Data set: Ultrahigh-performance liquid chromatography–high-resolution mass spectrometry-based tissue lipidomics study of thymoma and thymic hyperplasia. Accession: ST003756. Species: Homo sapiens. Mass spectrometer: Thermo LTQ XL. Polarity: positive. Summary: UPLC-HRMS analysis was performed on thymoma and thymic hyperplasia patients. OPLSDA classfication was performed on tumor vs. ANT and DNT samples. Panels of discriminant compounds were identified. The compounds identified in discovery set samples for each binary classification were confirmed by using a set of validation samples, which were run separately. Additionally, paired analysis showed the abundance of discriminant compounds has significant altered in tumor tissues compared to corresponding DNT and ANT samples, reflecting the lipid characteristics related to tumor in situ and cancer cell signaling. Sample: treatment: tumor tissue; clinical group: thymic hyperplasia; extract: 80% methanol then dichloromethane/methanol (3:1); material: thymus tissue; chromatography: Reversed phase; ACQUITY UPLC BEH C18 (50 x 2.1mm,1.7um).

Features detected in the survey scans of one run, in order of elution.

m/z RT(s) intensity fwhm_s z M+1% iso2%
870.691 910 8.9e3 10 1 85 -
746.626 910 6.1e3 29 1 54 -
549.569 910 4.5e3 7 - - -
922.766 911 1.6e4 14 1 59 25
198.679 911 5.9e3 5 - - -
268.299 911 5.3e3 6 - - -
769.671 911 3.6e3 24 - - -
650.643 912 3.7e4 7 1 35 -
950.798 912 2.6e4 12 1 59 17
644.635 912 3.6e3 19 - - -
173.201 912 3.2e3 54 - - -
101.030 913 5.3e4 6 - - -
938.777 913 3.3e4 14 1 62 -
802.629 913 2.0e4 6 1 44 15
957.265 913 1.4e4 6 1 75 62
908.231 913 1.4e4 5 1 45 -
910.745 913 1.3e4 15 1 69 -
103.811 913 1.2e4 4 - - -
103.923 913 9.0e3 4 - - -
963.318 913 6.5e3 5 1 63 -
947.280 913 5.3e3 4 1 96 98
638.663 913 4.3e3 9 - - -
133.104 913 3.5e3 70 - - -
944.787 913 3.2e3 16 - - -
822.715 914 1.5e4 9 1 48 16
796.700 914 9.2e3 10 1 42 -
768.668 914 6.8e3 13 - - -
962.317 914 5.8e3 5 - - -
848.730 914 5.2e3 18 - - -
191.085 914 3.7e3 118 - - -
812.694 915 4.6e4 6 1 34 -
976.813 915 1.5e4 14 1 62 -
432.236 915 3.2e3 25 - - -
620.631 916 1.7e4 6 1 38 -
597.598 916 9.4e3 57 - - -
878.742 916 7.4e3 15 - - -
876.726 917 4.0e3 9 - - -
560.573 917 3.5e3 6 - - -
964.793 918 8.1e3 21 1 62 -
294.981 918 5.1e3 88 - - -
624.626 919 2.2e4 38 - - -
994.860 919 1.2e4 12 1 60 -
715.584 919 1.0e4 25 - - -
813.681 919 8.7e3 15 - - -
874.649 919 8.1e3 8 1 36 -
993.847 919 4.5e3 12 - - -
900.762 919 4.0e3 16 - - -
874.746 919 3.9e3 26 - - -
429.308 919 3.9e3 13 - - -
619.524 919 3.9e3 34 - - -
930.773 920 5.9e4 11 1 66 -
760.642 920 1.2e4 32 1 55 -
103.645 920 1.1e4 7 - - -
1020.876 920 7.9e3 11 1 65 -
909.711 920 6.1e3 9 1 75 -
892.782 920 4.3e3 13 - - -
906.773 921 4.8e4 11 1 51 21
862.746 921 1.8e4 21 1 56 -
668.652 921 6.6e3 21 1 54 -
856.713 921 6.0e3 15 1 58 -
696.610 921 3.9e3 35 - - -
937.741 921 3.7e3 9 - - -
829.713 922 4.5e4 12 1 42 11
636.626 922 3.2e4 7 1 47 -
928.755 922 1.1e4 7 - - -
893.717 922 6.8e3 15 1 76 -
861.734 922 6.1e3 19 - - -
716.587 922 4.7e3 22 - - -
986.834 922 4.5e3 13 1 71 -
880.712 923 7.4e3 6 - - -
853.722 923 4.9e3 10 - - -
804.681 923 4.9e3 7 1 60 -
681.684 923 4.7e3 7 - - -
121.120 923 4.3e3 31 - - -
101.867 924 1.4e4 10 - - -
919.733 924 8.2e3 13 1 57 29
104.870 924 6.9e3 7 - - -
909.792 924 4.6e3 19 - - -
732.829 924 4.0e3 17 1 73 -
104.758 925 1.6e4 10 - - -
137.045 925 1.0e4 21 - - -
647.555 925 8.2e3 10 1 45 -
945.816 925 6.2e3 8 - - -
869.717 925 5.2e3 7 1 54 -
985.821 925 4.8e3 9 - - -
935.727 925 3.8e3 10 - - -
429.299 925 3.4e3 11 - - -
174.127 925 3.4e3 52 - - -
457.434 925 3.3e3 30 - - -
670.632 926 4.1e4 9 1 39 10
101.644 926 1.9e4 10 3 18 -
101.755 926 8.3e3 8 - - -
879.740 926 6.6e3 19 - - -
228.149 926 5.2e3 27 - - -
891.702 926 4.7e3 11 1 57 -
695.538 926 4.6e3 10 - - -
917.718 926 4.5e3 11 - - -
125.070 926 4.4e3 15 - - -
151.061 926 4.1e3 60 - - -
984.819 926 4.1e3 41 - - -
